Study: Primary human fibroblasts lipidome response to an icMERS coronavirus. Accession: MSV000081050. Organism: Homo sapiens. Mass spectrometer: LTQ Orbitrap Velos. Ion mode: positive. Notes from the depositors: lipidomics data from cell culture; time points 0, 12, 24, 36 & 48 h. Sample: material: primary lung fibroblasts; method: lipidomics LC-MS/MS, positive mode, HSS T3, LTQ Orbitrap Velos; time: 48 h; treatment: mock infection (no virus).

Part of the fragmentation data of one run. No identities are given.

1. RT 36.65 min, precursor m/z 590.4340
mass:
394.3736,395.3864,471.2221,473.4079,485.7048,490.5680,516.5629,519.6022,530.4747,532.6307,555.1566,572.5057,573.5200,581.9326
Int.:
146,364,68,99,83,73,76,94,180,84,105,589,1000,79

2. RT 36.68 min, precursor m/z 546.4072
mass:
417.4155,460.2875,461.0952,473.4179,484.7582,486.3968,487.4888,489.8696,504.7469,511.5314,528.5444,529.4669,537.0123,538.4534
Int.:
61,70,156,957,81,66,75,68,65,67,437,1000,65,89

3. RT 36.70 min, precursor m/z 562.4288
mass:
328.9798,407.0884,434.4726,467.1966,475.3652,477.3307,484.2454,503.4958,504.3190,527.4760,543.8515,544.5360,545.4686,554.5383
Int.:
338,98,107,1000,158,201,108,245,170,189,93,510,268,154

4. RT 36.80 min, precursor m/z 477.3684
mass:
123.0859,195.1637,275.2690,300.3398,313.3791,351.4038,404.4409,417.3416,420.3556,421.4660,448.0526,458.4253,460.4257,469.0277
Int.:
338,212,231,460,293,247,217,647,616,797,290,300,1000,631

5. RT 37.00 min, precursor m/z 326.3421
mass:
111.0673,174.9838,215.0991,241.1924,251.1147,266.0992,267.1899,268.2477,284.2842,288.9049,290.3446,298.3560,308.2520,309.3640
Int.:
123,270,97,127,824,128,86,153,204,85,216,528,1000,404

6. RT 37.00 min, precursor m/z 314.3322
mass:
254.2842,255.8892,314.3324
Int.:
383,60,1000

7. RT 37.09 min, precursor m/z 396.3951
mass:
130.0479,282.2915,284.2181,295.2939,311.1708,322.8732,336.4122,338.3814,351.3479,352.3654,360.4376,368.4544,378.3536,379.3176
Int.:
60,61,109,81,114,61,97,108,93,101,96,126,1000,317

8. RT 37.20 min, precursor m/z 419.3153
mass:
71.0326,85.0521,113.0473,126.9970,141.1119,148.9936,261.0996,275.0683,279.1977,289.0786,293.1281,401.3816
Int.:
87,263,93,722,94,54,120,1000,76,94,358,66

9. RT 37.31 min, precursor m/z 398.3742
mass:
100.0870,111.0390,128.0424,199.1080,299.1872,300.0046,310.0467,314.2096,325.2959,338.3641,340.2440,363.3303,380.3373,381.2997
Int.:
83,95,464,110,604,85,215,117,83,626,169,102,911,1000

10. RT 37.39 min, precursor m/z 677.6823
mass:
338.3140,339.3281,340.3324
Int.:
614,1000,581

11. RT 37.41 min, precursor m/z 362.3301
mass:
95.0261,166.0937,168.1821,176.0456,192.9767,203.2210,209.0557,250.2870,257.2246,292.3364,304.3307,307.2959,320.3266,344.3743
Int.:
245,171,219,377,170,464,214,245,236,307,330,510,223,1000

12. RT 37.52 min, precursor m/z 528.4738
mass:
293.3163,443.4561,444.3058,457.4305,469.4549,470.5217,473.5743,483.4568,486.4491,493.5707,510.4579,511.4645,519.8907,528.4763
Int.:
186,254,281,242,235,500,269,178,261,206,1000,728,261,341

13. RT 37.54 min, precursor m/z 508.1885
mass:
237.0241,459.1621,489.5750,490.4085,491.5194
Int.:
290,1000,56,242,87

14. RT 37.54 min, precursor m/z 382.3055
mass:
99.0436,284.3311,352.3559,364.3641,364.3927,382.3051
Int.:
10,115,5,11,12,1000

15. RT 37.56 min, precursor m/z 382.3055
mass:
137.1011,151.0622,322.9730,323.9568,324.7621,340.3497,364.4246,365.4015
Int.:
49,93,107,44,57,70,1000,127

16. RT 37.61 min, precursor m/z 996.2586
mass:
340.0530,594.3881,622.2949,640.3074,979.5528
Int.:
134,45,1000,571,64

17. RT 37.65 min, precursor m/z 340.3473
mass:
303.3149,304.3599,305.3288,322.3414,323.3435
Int.:
41,120,458,166,1000

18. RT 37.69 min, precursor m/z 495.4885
mass:
208.1913,226.1313,341.3889,351.2322,435.3870,437.4492,439.3600,450.3708,451.2366,453.4321,475.3542,477.4440,478.4555,487.0079
Int.:
82,76,131,71,384,83,515,106,92,79,113,1000,840,72

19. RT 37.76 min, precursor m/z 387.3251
mass:
173.2026,201.0350,202.0263,219.1776,370.3601
Int.:
54,1000,60,57,280

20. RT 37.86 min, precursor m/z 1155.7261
mass:
504.6824,712.9811,837.5327,845.9837,1090.7054,1092.8962,1097.6700,1128.9333,1137.8646,1151.1300
Int.:
58,185,226,81,323,84,297,564,1000,175

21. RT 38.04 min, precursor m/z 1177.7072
mass:
884.6065,885.6091,886.6119,1133.7152,1177.7045
Int.:
155,420,1000,98,83

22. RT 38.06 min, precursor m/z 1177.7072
mass:
884.7256,885.6959,886.7085,1159.7213
Int.:
155,460,1000,55

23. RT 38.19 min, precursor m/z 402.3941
mass:
95.0740,97.0336,99.0662,114.9938,151.1620,169.1838,197.0896,283.2433,300.3364,317.0726,342.1333,345.0990,384.3598,385.3943
Int.:
117,183,81,1000,97,102,91,388,100,96,106,88,486,410

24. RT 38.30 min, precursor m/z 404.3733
mass:
128.9537,167.8870,186.2343,228.7685,288.3473,326.3613,349.7536,363.9620
Int.:
803,627,578,604,587,668,631,1000

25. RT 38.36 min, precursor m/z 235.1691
mass:
118.0955,137.0833,179.2169,193.1289,217.1848
Int.:
1000,49,177,148,249

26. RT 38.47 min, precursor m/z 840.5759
mass:
184.0965,487.4105,501.3607,509.4396,510.3658,512.3461,655.7574,755.6438,775.0891,781.6410,782.7195,806.7030,810.4413,822.6703
Int.:
145,113,73,75,89,108,750,193,135,236,270,646,111,1000

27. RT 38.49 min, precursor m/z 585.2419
mass:
211.1192,339.9939,566.8142,568.1256
Int.:
223,136,50,1000

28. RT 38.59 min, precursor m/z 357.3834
mass:
297.2135,312.3741,339.3860,340.3133
Int.:
53,1000,309,58

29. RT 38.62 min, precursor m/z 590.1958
mass:
270.1883,280.2428,457.3876,488.4599,501.3174,504.2088,505.4449,532.5383,547.3288,553.6014,571.5380,572.5620,573.5353,579.7179
Int.:
46,48,50,70,43,46,82,131,44,60,278,309,1000,44

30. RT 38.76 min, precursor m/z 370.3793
mass:
129.0368,147.0956,241.2501,259.2583,268.2735,281.1726,283.1618,326.3651,353.4020,354.3180,355.1654
Int.:
82,197,195,451,180,67,150,213,1000,81,133
